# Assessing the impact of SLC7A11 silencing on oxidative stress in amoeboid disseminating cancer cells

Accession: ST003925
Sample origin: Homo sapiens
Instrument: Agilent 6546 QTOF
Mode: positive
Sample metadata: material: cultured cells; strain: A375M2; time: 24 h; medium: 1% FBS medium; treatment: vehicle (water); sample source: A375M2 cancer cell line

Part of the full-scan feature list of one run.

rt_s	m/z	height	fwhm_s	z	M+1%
221	771.890	6.0e3	7	-	-
222	200.139	3.5e4	6	1	10
222	340.270	3.2e4	7	1	25
222	129.138	2.9e4	7	1	8
222	313.222	2.0e4	7	1	19
222	561.943	1.2e4	9	-	-
222	589.940	1.0e4	7	1	17
222	428.285	7.5e3	6	-	-
222	743.891	6.5e3	8	-	-
222	100.075	6.3e3	8	-	-
223	281.123	1.1e4	15	1	19
223	150.077	8.8e3	6	-	-
223	252.170	7.1e3	5	-	-
224	583.925	1.2e4	8	-	-
224	235.118	6.7e3	13	-	-
225	137.070	3.0e4	12	-	-
225	371.227	1.0e4	11	1	20
226	136.931	1.5e4	57	-	-
227	280.091	9.5e3	20	-	-
227	164.929	6.1e3	16	-	-
229	162.112	9.7e3	16	-	-
229	462.842	6.7e3	51	-	-
230	145.049	3.2e4	6	1	7
230	214.927	8.6e3	8	-	-
230	348.938	8.5e3	13	-	-
230	414.883	5.7e3	9	-	-
230	200.974	5.6e3	11	-	-
231	242.916	2.7e4	48	-	-
231	150.054	2.0e4	8	-	-
231	264.898	1.0e4	37	-	-
231	224.905	8.6e3	31	-	-
231	370.920	7.6e3	10	-	-
232	440.860	1.1e4	79	-	-
232	195.112	9.0e3	7	-	-
234	210.131	6.8e3	9	-	-
234	405.207	6.1e3	9	-	-
235	420.856	1.1e4	132	-	-
235	258.120	5.6e3	26	-	-
241	203.222	6.6e3	53	-	-
243	126.127	7.0e3	31	-	-
247	258.881	1.2e4	57	-	-
250	450.811	7.8e3	127	-	-
259	214.927	1.2e4	30	-	-
259	456.826	1.1e4	125	-	-
259	450.017	9.2e3	15	-	-
259	396.896	6.9e3	50	-	-
263	202.924	1.9e4	140	-	-
264	428.035	1.1e4	16	-	-
265	136.061	1.8e4	19	-	-
268	212.879	6.2e3	126	-	-
272	214.927	1.4e4	21	-	-
273	246.934	2.8e4	44	-	-
274	302.891	1.2e4	54	-	-
274	632.787	7.8e3	119	-	-
275	218.889	1.1e4	129	-	-
275	228.923	9.2e3	42	-	-
276	196.916	1.0e4	43	-	-
276	590.801	6.3e3	43	-	-
277	278.906	1.3e4	50	-	-
277	298.869	9.8e3	48	-	-
278	121.050	1.5e4	57	-	-
278	236.909	5.9e3	17	-	-
279	294.141	7.7e3	9	-	-
279	286.175	5.8e3	4	-	-
281	331.996	1.8e4	5	-	-
281	140.068	1.0e4	4	-	-
281	360.938	9.5e3	5	-	-
281	382.920	7.6e3	6	-	-
281	398.885	6.9e3	24	-	-
282	348.069	8.8e3	5	-	-
282	353.978	8.0e3	5	-	-
282	130.049	5.5e3	10	-	-
282	654.769	5.5e3	38	-	-
283	434.844	1.8e4	130	-	-
283	340.269	9.5e3	6	-	-
284	304.949	2.7e4	9	-	-
284	195.112	2.4e4	6	-	-
284	281.123	2.4e4	11	1	16
284	326.930	2.2e4	8	1	8
284	290.960	2.0e4	6	-	-
284	128.985	1.9e4	7	-	-
284	288.971	1.5e4	8	1	25
284	348.912	1.5e4	8	-	-
284	235.118	1.3e4	11	1	15
284	258.144	1.1e4	6	-	-
284	113.008	1.0e4	8	-	-
284	100.990	1.0e4	8	-	-
284	241.117	9.7e3	6	-	-
284	342.895	9.7e3	15	-	-
284	664.114	9.6e3	11	1	29
284	418.877	8.9e3	103	-	-
284	262.965	8.2e3	7	-	-
284	310.953	8.2e3	8	-	-
284	219.017	7.9e3	6	-	-
284	240.999	6.2e3	6	-	-
285	110.975	2.6e4	7	-	-
285	375.976	9.7e3	7	-	-
285	109.991	8.5e3	7	-	-
285	226.154	8.3e3	35	-	-
285	373.987	7.7e3	6	-	-
